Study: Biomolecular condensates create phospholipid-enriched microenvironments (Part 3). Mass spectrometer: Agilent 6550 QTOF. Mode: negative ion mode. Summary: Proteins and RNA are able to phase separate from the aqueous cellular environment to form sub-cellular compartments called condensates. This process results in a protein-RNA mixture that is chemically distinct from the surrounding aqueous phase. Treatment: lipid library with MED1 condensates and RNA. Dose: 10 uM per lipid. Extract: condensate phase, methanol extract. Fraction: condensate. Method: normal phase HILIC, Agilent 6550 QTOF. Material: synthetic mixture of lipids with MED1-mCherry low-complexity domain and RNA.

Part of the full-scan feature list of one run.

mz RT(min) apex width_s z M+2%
227.040 17.71 7.2e3 34 - -
194.090 17.71 6.9e3 26 - -
120.960 17.72 6.7e3 32 - -
375.178 17.81 6.0e3 26 - -
283.154 17.87 7.0e3 43 - -
113.022 17.91 4.7e4 109 - -
83.011 17.91 9.5e3 101 - -
183.033 17.91 6.8e3 40 - -
427.017 17.92 9.5e3 40 - -
685.040 17.92 8.3e3 35 - -
247.940 17.92 6.6e3 5 - -
181.009 17.94 2.7e4 80 - -
213.038 17.94 2.0e4 106 - -
113.993 17.94 1.0e4 107 - -
306.026 17.95 3.7e4 61 - -
44.997 17.97 2.0e4 118 - -
236.141 17.97 1.9e4 122 - -
277.028 17.97 1.1e4 72 - -
263.012 17.99 2.2e4 66 - -
241.109 17.99 1.6e4 7 - -
655.420 17.99 1.3e4 86 - -
359.034 17.99 7.6e3 42 - -
603.038 18.00 1.2e4 52 - -
181.087 18.00 8.0e3 108 - -
358.032 18.02 1.2e4 110 - -
439.032 18.04 5.0e4 84 1 -
195.025 18.04 1.8e4 79 - -
315.065 18.04 9.7e3 39 - -
305.134 18.05 2.3e4 54 - -
168.989 18.05 1.4e4 18 - -
258.989 18.05 1.2e4 97 - -
470.032 18.05 8.9e3 41 - -
633.034 18.05 8.0e3 14 - -
422.994 18.07 1.4e4 70 - -
225.024 18.07 1.0e4 82 - -
551.031 18.09 2.2e4 46 - -
391.173 18.09 2.1e4 109 - -
252.133 18.09 8.1e3 105 - -
390.036 18.10 2.0e4 103 - -
265.109 18.10 1.4e4 105 - -
268.978 18.10 9.7e3 99 - -
522.951 18.10 9.6e3 69 - -
375.178 18.10 8.4e3 66 - -
513.067 18.10 7.9e3 68 - -
183.064 18.12 1.2e4 101 - -
521.035 18.14 3.0e4 64 - -
219.103 18.14 9.5e3 108 - -
265.181 18.14 7.5e3 7 - -
127.001 18.15 3.1e4 97 - -
340.992 18.15 2.1e4 97 - -
405.158 18.15 6.8e3 9 - -
227.041 18.15 6.5e3 10 - -
440.948 18.17 1.4e4 72 - -
249.149 18.17 1.3e4 96 - -
504.996 18.17 1.1e4 62 - -
307.027 18.17 1.0e4 48 - -
395.244 18.20 7.4e3 59 - -
143.022 18.22 5.2e4 97 - -
176.984 18.22 4.7e4 123 - -
431.065 18.22 1.5e4 86 - -
190.999 18.22 1.1e4 106 - -
418.967 18.22 1.0e4 80 - -
251.129 18.24 3.7e4 204 - -
418.912 18.27 9.3e3 95 - -
195.139 18.30 1.0e4 108 - -
358.946 18.32 2.0e4 96 - -
137.027 18.32 7.6e3 50 - -
336.964 18.34 1.7e4 101 - -
211.134 18.37 1.9e4 126 - -
267.086 18.42 1.3e4 113 - -
254.961 18.43 4.0e4 143 - -
1034.991 18.48 4.2e4 179 1 -
208.142 18.52 5.7e3 5 - -
213.186 18.58 9.5e3 47 - -
349.063 18.62 3.5e4 143 - -
120.960 18.62 7.4e3 40 - -
208.142 18.65 6.4e3 25 - -
61.018 18.67 2.1e4 125 - -
250.148 18.67 5.5e3 28 - -
152.007 18.68 1.2e4 114 - -
227.129 18.68 1.2e4 112 - -
182.965 18.70 6.9e3 29 - -
277.145 18.70 6.8e3 12 - -
255.963 18.72 6.1e3 21 - -
151.076 18.72 5.7e3 18 - -
256.236 18.75 8.0e3 36 - -
391.908 18.75 7.6e3 12 - -
327.946 18.75 7.0e3 19 - -
230.987 18.75 5.7e3 7 - -
303.016 18.75 5.5e3 7 - -
328.944 18.75 5.4e3 8 - -
315.930 18.77 9.3e3 30 - -
415.108 18.77 7.7e3 23 - -
131.072 18.77 4.9e3 12 - -
281.248 18.77 4.9e3 15 - -
197.155 18.78 1.0e4 47 - -
234.158 18.80 3.2e4 193 - -
368.963 18.80 1.1e4 17 - -
72.993 18.80 6.9e3 21 - -
105.017 18.80 6.2e3 18 - -
247.996 18.80 4.7e3 9 - -
313.931 18.82 2.8e4 20 - -
251.093 18.82 2.8e4 48 1 -
162.983 18.82 1.5e4 116 - -
194.989 18.82 1.4e4 117 - -
249.972 18.82 7.9e3 21 - -
227.040 18.82 7.3e3 40 - -
254.909 18.82 6.2e3 21 - -
280.961 18.82 5.8e3 16 - -
314.928 18.83 2.9e4 96 - -
242.148 18.83 2.4e4 125 - -
129.056 18.83 1.6e4 43 - -
132.924 18.83 7.1e3 45 - -
169.964 18.83 6.3e3 14 - -
364.891 18.83 5.4e3 10 - -
178.997 18.83 4.9e3 12 - -
276.969 18.85 3.5e4 21 1 -
286.912 18.85 2.2e4 19 - -
244.984 18.85 1.9e4 126 - -
90.986 18.85 1.7e4 120 - -
143.072 18.85 9.0e3 33 - -
129.019 18.85 8.1e3 22 - -
278.184 18.85 8.0e3 43 - -
373.062 18.85 6.7e3 17 - -
300.928 18.85 5.3e3 7 - -
337.051 18.85 4.8e3 13 - -
187.974 18.86 4.4e4 147 - -
131.035 18.86 3.8e4 158 - -
354.945 18.86 1.4e4 22 - -
195.066 18.86 1.1e4 110 - -
294.890 18.86 9.0e3 25 - -
130.995 18.86 8.3e3 42 - -
545.117 18.86 7.1e3 16 - -
197.958 18.86 6.1e3 20 - -
174.956 18.88 5.6e4 87 - -
235.953 18.88 2.7e4 20 - -
359.046 18.88 2.6e4 26 1 -
561.113 18.88 1.6e4 20 - -
481.155 18.88 1.3e4 25 - -
288.909 18.88 1.1e4 20 - -
297.170 18.88 7.7e3 30 - -
75.009 18.88 7.4e3 17 - -
371.868 18.88 6.2e3 16 - -
300.967 18.88 5.5e3 10 - -
267.123 18.88 5.2e3 15 - -
103.004 18.90 4.8e4 25 - -
253.144 18.90 2.3e4 128 - -
220.991 18.90 1.4e4 118 - -
247.940 18.90 1.3e4 37 - -
311.902 18.90 9.5e3 26 - -
159.066 18.90 8.2e3 31 - -
278.963 18.90 5.3e3 5 - -
235.098 18.90 4.8e3 13 - -
225.078 18.90 4.4e3 9 - -
188.973 18.91 4.2e4 152 - -
467.141 18.91 3.9e4 22 1 19
281.103 18.91 2.1e4 124 - -
485.136 18.91 1.6e4 20 - -
73.029 18.91 1.6e4 28 - -
202.988 18.91 1.0e4 109 - -
118.993 18.91 9.6e3 50 - -
312.900 18.91 8.5e3 23 - -
194.090 18.91 7.1e3 28 - -
129.092 18.91 7.0e3 30 - -
324.920 18.91 6.8e3 21 - -
437.022 18.91 6.6e3 19 - -
234.005 18.91 6.3e3 8 - -
352.858 18.91 6.0e3 17 - -
575.129 18.91 5.2e3 6 - -
497.151 18.93 3.5e4 29 1 20
246.994 18.93 2.4e4 124 - -
234.922 18.93 2.1e4 56 - -
119.035 18.93 1.7e4 124 - -
118.023 18.93 1.5e4 21 - -
167.020 18.93 1.3e4 117 - -
209.935 18.93 9.9e3 16 - -
351.221 18.93 8.3e3 34 - -
211.097 18.93 6.3e3 19 - -
263.165 18.93 6.2e3 17 - -
372.867 18.93 5.5e3 15 - -
281.174 18.93 5.0e3 12 - -
232.979 18.95 5.3e4 149 1 -
207.139 18.95 3.7e4 254 - -
370.868 18.95 2.0e4 37 - -
168.989 18.95 1.7e4 48 - -
95.980 18.95 1.6e4 118 - -
137.992 18.95 1.5e4 120 - -
283.154 18.95 8.4e3 35 - -
157.088 18.95 7.4e3 25 - -
235.005 18.95 7.3e3 21 - -
347.067 18.95 7.3e3 16 - -
294.980 18.95 7.2e3 38 - -
272.885 18.95 6.9e3 11 - -
115.076 18.95 6.6e3 21 - -
297.279 18.95 6.1e3 21 - -
308.997 18.95 5.9e3 23 - -
255.124 18.95 5.9e3 12 - -
179.071 18.95 5.9e3 18 - -
346.037 18.95 5.8e3 9 - -
168.964 18.96 4.1e4 149 - -
116.928 18.96 3.3e4 32 - -
210.932 18.96 2.7e4 20 - -
157.001 18.96 2.1e4 128 - -
153.056 18.96 1.8e4 32 - -
199.170 18.96 1.4e4 117 - -
222.956 18.96 1.3e4 8 - -
339.182 18.96 1.1e4 31 - -
100.934 18.96 8.2e3 37 - -
295.183 18.96 8.0e3 25 - -
306.908 18.96 7.9e3 20 - -
237.147 18.96 7.6e3 46 - -
341.097 18.96 5.3e3 7 - -
194.939 18.96 5.1e3 15 - -
484.138 18.98 3.7e4 23 - -
227.202 18.98 1.6e4 120 - -
241.217 18.98 1.4e4 116 - -
225.143 18.98 1.3e4 114 - -
293.891 18.98 1.2e4 29 - -
257.139 18.98 1.2e4 28 - -
201.990 18.98 1.2e4 111 - -
277.145 18.98 1.0e4 15 - -
156.946 18.98 8.8e3 45 - -
209.154 18.98 7.9e3 16 - -
326.030 18.98 6.8e3 16 - -
224.948 18.98 6.6e3 16 - -
430.835 18.98 6.5e3 19 - -
211.974 18.98 6.0e3 20 - -
284.267 18.98 5.9e3 24 - -
508.054 18.98 5.1e3 7 - -
76.970 19.00 4.8e4 186 - -
237.113 19.00 2.4e4 47 - -
269.139 19.00 2.1e4 129 - -
255.161 19.00 1.2e4 113 - -
199.098 19.00 1.2e4 114 - -
155.948 19.00 1.2e4 55 - -
186.085 19.00 1.1e4 31 - -
327.181 19.00 1.1e4 20 - -
170.018 19.00 1.0e4 110 - -
417.071 19.00 9.1e3 18 - -
340.925 19.00 7.9e3 36 - -
308.192 19.00 7.1e3 27 - -
270.990 19.00 5.9e3 8 - -
123.012 19.01 4.8e4 175 - -
136.992 19.01 2.0e4 127 - -
121.031 19.01 1.6e4 120 - -
227.092 19.01 1.5e4 22 - -
109.997 19.01 1.3e4 116 - -
199.134 19.01 1.1e4 112 - -
306.961 19.01 1.0e4 40 - -
215.005 19.01 9.2e3 68 - -
34.968 19.01 8.8e3 18 - -
403.178 19.01 5.7e3 9 - -
294.179 19.03 3.8e4 64 - -
325.168 19.03 1.8e4 25 - -
367.212 19.03 1.4e4 115 - -
170.083 19.03 1.3e4 22 - -
737.046 19.03 6.9e3 35 - -
275.165 19.05 2.1e4 127 - -
419.174 19.05 2.0e4 29 - -
396.930 19.05 1.4e4 108 - -
226.990 19.05 1.3e4 120 - -
231.175 19.05 1.3e4 26 - -
317.044 19.05 1.0e4 16 - -
468.014 19.06 1.5e4 19 - -
120.976 19.06 9.5e3 46 - -
320.118 19.08 3.3e4 48 - -
340.000 19.08 3.2e4 49 - -
346.000 19.08 1.7e4 19 - -
290.950 19.08 1.1e4 20 - -
260.919 19.08 8.6e3 18 - -
453.998 19.10 3.0e4 49 - -
247.170 19.10 1.1e4 52 - -
324.190 19.11 1.6e4 64 - -
272.088 19.11 1.3e4 16 - -
127.076 19.13 3.4e4 36 - -
172.070 19.13 2.9e4 32 - -
342.000 19.15 3.7e4 70 - -
156.029 19.15 1.5e4 47 - -
405.159 19.16 4.9e4 65 - -
307.154 19.18 1.8e4 33 - -
156.003 19.21 3.0e4 470 - -
311.176 19.21 1.7e4 31 - -
261.073 19.26 2.2e4 39 - -
307.191 19.31 2.8e4 163 - -
308.106 19.36 2.1e4 29 - -
215.067 19.43 2.2e4 36 - -
286.953 19.49 2.0e4 9 - -
145.540 19.53 3.8e4 138 - -
289.271 19.77 3.8e4 14 - -
294.091 19.91 5.1e4 190 - -
294.179 19.91 2.3e4 8 - -
288.950 19.92 2.8e4 164 - -
289.270 20.07 4.1e4 8 - -
369.060 20.32 3.2e4 129 - -
234.158 20.34 2.4e4 8 - -
351.050 20.37 3.7e4 163 - -
251.129 20.49 2.2e4 8 - -
405.158 20.50 2.3e4 14 - -
289.274 20.52 4.1e4 17 - -
76.970 20.54 2.4e4 6 - -
373.009 20.55 4.4e4 190 - -
123.013 20.72 2.3e4 7 - -
251.129 20.73 2.4e4 7 - -
473.034 20.90 2.7e4 126 - -
234.158 20.97 2.5e4 28 - -
174.955 20.97 2.5e4 11 - -
123.013 21.00 2.3e4 28 - -
131.035 21.08 2.3e4 7 - -
76.970 21.08 2.3e4 5 - -
232.979 21.10 2.4e4 38 - -
289.272 21.23 3.7e4 17 - -
289.268 21.33 3.5e4 14 - -
405.158 21.35 2.4e4 23 - -
76.970 21.53 2.2e4 14 - -
260.956 21.55 2.2e4 11 - -
123.013 21.55 1.9e4 4 - -
154.952 21.61 4.5e4 9 - -
356.006 21.64 4.7e4 97 - -
289.271 21.66 3.0e4 20 - -
76.970 21.84 2.2e4 100 - -
288.950 22.16 1.7e4 7 - -
123.012 22.32 2.3e4 129 - -
288.950 22.52 1.5e4 34 - -
303.179 22.55 1.6e4 10 - -
275.935 22.57 2.0e4 52 - -
293.891 22.62 2.4e4 113 - -
168.965 22.64 1.9e4 46 - -
136.992 22.65 1.7e4 50 - -
285.960 22.65 1.4e4 13 - -
154.949 22.67 4.7e4 143 - -
232.979 22.69 2.7e4 127 - -
396.866 22.72 3.3e4 150 - -
560.863 22.72 1.3e4 6 - -
248.938 22.74 1.7e4 49 - -
211.134 22.74 1.3e4 14 - -
375.900 22.74 1.2e4 7 - -
278.929 22.79 1.4e4 17 - -
604.861 22.79 1.4e4 5 - -
455.888 22.82 1.6e4 32 - -
346.935 22.82 1.3e4 8 - -
545.847 22.84 2.1e4 60 - -
482.886 22.85 3.9e4 131 - -
647.824 22.85 1.8e4 42 - -
259.921 22.87 4.8e4 224 - -
260.919 22.87 4.4e4 236 - -
285.989 22.87 2.5e4 31 - -
499.894 22.87 2.3e4 69 - -
690.833 22.87 1.9e4 44 - -
253.144 22.87 1.7e4 27 - -
269.139 22.87 1.4e4 8 - -
233.925 22.89 4.5e4 249 - -
562.857 22.89 4.3e4 144 1 -
454.888 22.89 4.2e4 158 - -
273.937 22.89 3.4e4 164 - -
665.834 22.89 2.6e4 71 - -
487.877 22.89 1.8e4 37 - -
606.861 22.89 1.5e4 19 - -
286.954 22.90 4.2e4 252 - -
290.948 22.90 4.0e4 229 - -
271.940 22.90 3.8e4 194 - -
691.830 22.90 3.7e4 114 - -
666.831 22.90 2.9e4 96 - -
361.898 22.90 1.9e4 48 - -
324.190 22.90 1.5e4 22 - -
304.116 22.90 1.4e4 10 - -
497.898 22.92 3.7e4 123 - -
453.892 22.92 2.2e4 62 - -
648.822 22.92 2.2e4 69 - -
362.895 22.93 3.6e4 150 - -
453.998 22.93 3.3e4 180 - -
442.871 22.93 3.1e4 112 - -
378.913 22.93 2.9e4 94 - -
586.859 22.93 2.9e4 83 - -
693.828 22.93 2.3e4 58 - -
609.034 22.93 1.4e4 18 - -
292.946 22.95 5.2e4 237 - -
589.853 22.95 4.3e4 116 - -
543.850 22.95 3.3e4 121 - -
561.860 22.95 2.8e4 108 - -
174.956 22.95 2.4e4 145 - -
796.802 22.95 1.9e4 45 - -
187.974 22.95 1.9e4 53 - -
366.928 22.95 1.9e4 45 - -
378.943 22.95 1.7e4 45 - -
376.909 22.95 1.6e4 37 - -
544.847 22.97 4.9e4 153 - -
301.932 22.97 3.4e4 158 - -
590.852 22.97 2.7e4 84 - -
363.933 22.97 2.5e4 90 - -
330.919 22.97 2.3e4 103 - -
188.972 22.97 1.6e4 29 - -
692.828 22.98 4.2e4 115 - -
234.923 22.98 3.4e4 204 - -
260.956 22.98 2.7e4 108 - -
247.940 22.98 2.2e4 66 - -
294.890 22.98 1.9e4 55 - -
137.992 22.98 1.6e4 34 - -
353.910 22.98 1.5e4 29 - -
424.912 23.00 2.6e4 84 - -
795.804 23.00 2.0e4 45 - -
